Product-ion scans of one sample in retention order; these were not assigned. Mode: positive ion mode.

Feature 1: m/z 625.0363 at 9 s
622.029: 100, 623.033: 34, 540.006: 15, 477.988: 6, 558.018: 5

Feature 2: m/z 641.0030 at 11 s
602.021: 100, 473.333: 61, 502.687: 54, 360.965: 48, 603.077: 46, 140.071: 44, 540.016: 42, 371.916: 41, 446.003: 41, 161.020: 41, 365.174: 40, 398.475: 39, 322.051: 39, 380.958: 39, 429.076: 39, 545.890: 38, 288.954: 38, 532.173: 38

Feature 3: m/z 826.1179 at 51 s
622.029: 100, 188.071: 31, 623.034: 13, 205.097: 8

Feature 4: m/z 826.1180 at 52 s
622.029: 100, 188.071: 35, 623.033: 13, 205.096: 8

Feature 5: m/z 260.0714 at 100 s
260.075: 100, 133.011: 17, 242.062: 17, 175.087: 16, 142.067: 10, 170.066: 10, 173.029: 8, 216.066: 7, 91.054: 7, 243.058: 7, 203.082: 7, 179.054: 6, 190.972: 6, 199.054: 6, 192.100: 6, 245.096: 6, 190.029: 6, 178.038: 6, 197.096: 6, 157.102: 5

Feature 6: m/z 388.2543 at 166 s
173.130: 100, 174.134: 14, 201.127: 12, 86.096: 8, 190.126: 7, 217.101: 7, 189.116: 7, 199.183: 6, 272.132: 6, 224.057: 6, 261.166: 5, 192.105: 5, 210.050: 5, 371.220: 5, 210.139: 5, 245.093: 5, 368.134: 5, 164.031: 4, 224.022: 4, 152.081: 4, 191.121: 4, 296.018: 4

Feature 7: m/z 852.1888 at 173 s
622.025: 100, 231.172: 58, 623.039: 12, 711.676: 12, 101.076: 11, 258.163: 10, 234.140: 9, 723.171: 9, 296.128: 9, 198.084: 9, 300.156: 8, 101.027: 8, 504.193: 8, 218.068: 8, 649.698: 8, 839.233: 7, 132.100: 7, 316.113: 7, 169.135: 7, 646.510: 7, 448.177: 7, 645.566: 7

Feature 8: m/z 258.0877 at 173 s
240.195: 100, 222.186: 38, 241.198: 30, 131.004: 6, 242.202: 4, 194.188: 4, 216.070: 4, 145.050: 4

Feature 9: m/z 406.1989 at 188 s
146.095: 100, 306.094: 11, 98.098: 11, 334.103: 10, 172.094: 9, 282.123: 9, 249.982: 9, 98.987: 9, 245.162: 9, 148.126: 9, 130.049: 9, 292.966: 9, 187.080: 8, 351.233: 8, 246.172: 8, 270.077: 8, 184.102: 7, 191.124: 7, 307.132: 7, 318.793: 7, 206.120: 7, 137.017: 7

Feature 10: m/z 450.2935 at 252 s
450.293: 100, 404.291: 35, 110.073: 28, 156.076: 15, 386.284: 8, 406.312: 5, 405.291: 5, 83.059: 5, 432.283: 5, 167.024: 5, 266.200: 5, 182.126: 4, 216.117: 4, 388.246: 4, 242.182: 4, 155.088: 4, 292.896: 4, 174.857: 4, 303.181: 4, 344.100: 4, 157.100: 4, 110.110: 4

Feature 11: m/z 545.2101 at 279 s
527.200: 100, 411.219: 48, 429.229: 43, 543.328: 36, 447.240: 27, 393.207: 21, 545.205: 21, 528.198: 21, 509.188: 20, 465.250: 16, 430.226: 13, 491.177: 13, 529.193: 8, 492.177: 7, 445.234: 6, 510.200: 6, 136.073: 6, 309.258: 6, 448.247: 6, 412.216: 6, 465.309: 5, 429.305: 5

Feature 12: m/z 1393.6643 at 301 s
357.141: 100, 244.094: 94, 470.227: 58, 246.108: 47, 229.083: 39, 1393.658: 35, 682.308: 30, 245.094: 30, 571.275: 26, 129.106: 19, 358.148: 16, 873.411: 15, 1116.026: 15, 369.144: 15, 612.308: 15, 553.265: 14, 204.088: 14, 1391.659: 13, 326.174: 13, 1325.894: 13, 226.081: 13, 343.156: 13

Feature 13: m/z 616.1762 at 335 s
616.176: 100, 557.163: 49, 558.168: 19, 614.189: 9, 556.183: 8, 161.130: 7, 540.012: 6, 137.133: 6, 494.264: 6, 498.157: 6, 499.148: 6, 270.167: 5, 523.297: 5, 193.045: 5, 559.181: 4, 130.083: 4, 280.897: 4, 293.987: 4, 436.989: 4, 174.054: 4, 444.139: 4, 572.355: 4

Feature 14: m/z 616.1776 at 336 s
616.175: 100, 557.160: 49, 558.163: 27, 498.141: 6, 95.086: 6, 598.424: 6, 558.115: 5, 118.088: 5, 468.183: 5, 556.463: 5, 614.172: 5, 351.140: 5, 149.056: 5, 229.071: 5, 358.149: 5, 190.044: 5, 272.024: 4, 312.078: 4, 317.165: 4, 511.610: 4, 233.173: 4, 357.144: 4

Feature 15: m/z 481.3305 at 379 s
481.327: 100, 463.316: 7, 129.105: 5, 380.179: 5, 229.153: 4, 107.092: 4, 479.310: 4, 149.012: 4, 218.000: 3, 149.098: 3, 198.992: 3, 80.953: 3, 425.844: 3, 270.209: 3, 343.205: 3, 388.887: 3, 159.116: 3, 361.272: 3, 411.963: 3, 378.223: 3, 104.104: 3, 370.965: 3

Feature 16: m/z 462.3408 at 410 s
462.337: 100, 292.304: 11, 159.072: 8, 173.132: 7, 185.139: 6, 459.767: 6, 293.165: 6, 410.863: 6, 345.869: 6, 278.187: 5, 131.086: 5, 229.156: 5, 242.199: 5, 442.341: 5, 109.100: 5, 194.157: 5, 175.149: 5, 305.142: 5, 343.312: 5, 382.823: 5, 276.918: 5, 390.276: 5

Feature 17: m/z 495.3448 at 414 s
495.342: 100, 135.079: 9, 147.120: 9, 117.075: 8, 367.973: 7, 243.120: 7, 259.188: 6, 314.833: 6, 413.166: 6, 276.164: 6, 321.129: 6, 118.086: 6, 415.221: 6, 477.382: 6, 289.214: 5, 174.027: 5, 481.294: 5, 195.124: 5, 205.158: 5, 455.355: 5, 470.260: 5, 187.010: 5

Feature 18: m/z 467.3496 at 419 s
467.350: 100, 155.009: 11, 173.132: 10, 201.161: 8, 151.074: 8, 219.178: 7, 392.339: 7, 447.213: 6, 184.072: 6, 215.065: 6, 159.093: 5, 285.220: 5, 464.387: 5, 136.072: 5, 192.940: 5, 347.214: 5, 189.158: 5, 408.165: 5, 120.079: 5, 400.790: 5, 303.359: 4, 407.332: 4

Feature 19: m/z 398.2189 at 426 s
189.006: 100, 355.194: 95, 339.221: 90, 203.022: 88, 337.182: 76, 185.008: 71, 199.027: 60, 335.168: 54, 174.994: 48, 173.012: 34, 145.015: 34, 353.176: 34, 356.195: 32, 284.090: 29, 187.002: 27, 170.998: 27, 177.009: 25, 169.016: 25, 215.055: 24, 149.009: 24, 167.037: 24, 217.053: 23

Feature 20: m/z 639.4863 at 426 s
357.232: 100, 375.242: 84, 339.219: 73, 358.234: 28, 639.487: 26, 321.209: 13, 376.243: 13, 340.226: 8, 412.204: 5, 134.070: 4

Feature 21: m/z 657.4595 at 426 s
355.192: 100, 299.115: 29, 339.180: 27, 337.176: 26, 289.093: 25, 189.004: 20, 356.194: 19, 199.026: 17, 271.085: 16, 301.120: 13, 357.209: 13, 341.179: 12, 354.206: 11, 360.191: 11, 338.182: 11, 335.171: 11, 206.017: 10, 216.060: 10, 284.092: 9, 285.099: 9, 336.180: 9, 237.042: 9

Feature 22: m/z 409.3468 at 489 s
161.133: 100, 109.101: 97, 201.163: 78, 189.164: 74, 107.086: 69, 219.174: 69, 147.117: 67, 133.101: 62, 135.117: 60, 149.132: 60, 175.147: 60, 409.341: 58, 187.149: 58, 203.181: 58, 199.148: 53, 205.158: 52, 177.164: 52, 121.102: 51, 159.116: 49, 213.165: 48, 123.116: 43, 173.133: 42

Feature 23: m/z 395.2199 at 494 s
174.991: 100, 189.006: 86, 170.995: 47, 148.962: 39, 177.005: 38, 131.000: 27, 199.028: 27, 157.017: 26, 173.009: 26, 158.998: 25, 185.012: 25, 181.052: 23, 191.021: 21, 163.025: 21, 367.197: 20, 116.978: 17, 167.037: 16, 209.082: 15, 156.980: 14, 195.065: 14, 205.017: 13, 160.974: 13

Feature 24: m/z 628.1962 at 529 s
355.069: 100, 223.063: 78, 299.060: 69, 285.011: 52, 356.066: 42, 225.042: 39, 359.029: 34, 300.061: 23, 357.072: 20, 224.063: 17, 371.100: 16, 373.084: 14, 226.044: 14, 281.054: 13, 303.023: 13, 266.998: 13, 268.977: 12, 341.018: 12, 167.056: 11, 301.059: 10, 430.088: 10, 429.086: 8

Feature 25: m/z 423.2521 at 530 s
174.991: 100, 189.005: 67, 173.014: 33, 176.988: 29, 148.962: 28, 395.232: 25, 191.004: 24, 158.995: 24, 199.024: 18, 116.975: 17, 361.211: 15, 163.025: 15, 161.008: 14, 377.222: 14, 201.023: 13, 156.976: 13, 397.234: 12, 167.036: 12, 214.052: 12, 151.002: 12, 177.041: 11, 157.019: 11

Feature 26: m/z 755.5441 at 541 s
389.256: 100, 621.414: 85, 505.333: 81, 563.370: 72, 291.215: 65, 233.175: 62, 175.135: 61, 284.808: 54, 737.511: 50, 255.162: 49, 561.365: 47, 371.242: 45, 679.465: 45, 738.514: 43, 564.388: 41, 126.052: 38, 447.287: 36, 215.164: 34, 366.917: 33, 586.799: 32, 680.434: 32, 118.087: 31

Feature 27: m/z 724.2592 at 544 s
683.232: 100, 685.232: 48, 684.234: 42, 686.237: 5, 667.198: 5, 669.203: 4

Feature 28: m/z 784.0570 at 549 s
621.412: 100, 233.173: 76, 117.091: 66, 505.332: 62, 447.293: 55, 737.506: 48, 680.464: 42, 389.250: 39, 563.377: 37, 679.451: 37, 561.359: 30, 503.321: 27, 506.338: 26, 564.389: 26, 313.204: 24, 184.888: 23, 415.290: 23, 175.128: 22, 448.300: 22, 215.163: 22, 291.214: 21, 295.192: 21

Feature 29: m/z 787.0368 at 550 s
787.041: 100, 505.334: 22, 184.072: 13, 563.365: 13, 447.296: 12, 621.425: 10, 389.251: 9, 117.093: 8, 390.255: 7, 564.378: 7, 233.178: 5, 737.510: 5, 636.607: 5, 783.817: 5, 331.208: 4, 313.205: 4, 622.426: 4, 503.324: 4, 140.066: 4, 680.430: 4, 214.114: 4, 446.717: 4

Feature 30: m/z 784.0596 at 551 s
233.171: 100, 389.252: 98, 505.327: 89, 157.123: 73, 175.132: 72, 448.297: 71, 563.395: 70, 313.195: 67, 621.419: 65, 737.497: 61, 506.337: 57, 738.492: 47, 679.455: 45, 507.335: 41, 447.294: 37, 115.073: 30, 157.103: 29, 393.034: 28, 331.211: 27, 735.527: 24, 622.428: 23, 372.251: 22

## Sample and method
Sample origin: Mus musculus
MS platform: impact
Method: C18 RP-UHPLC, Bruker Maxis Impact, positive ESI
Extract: methanol-water (1:1)
Health: healthy
Material: caecum tissue
Study: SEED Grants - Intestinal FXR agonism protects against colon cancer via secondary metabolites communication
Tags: SEED Grants, Mouse, GNPS, Metabolomics
Repository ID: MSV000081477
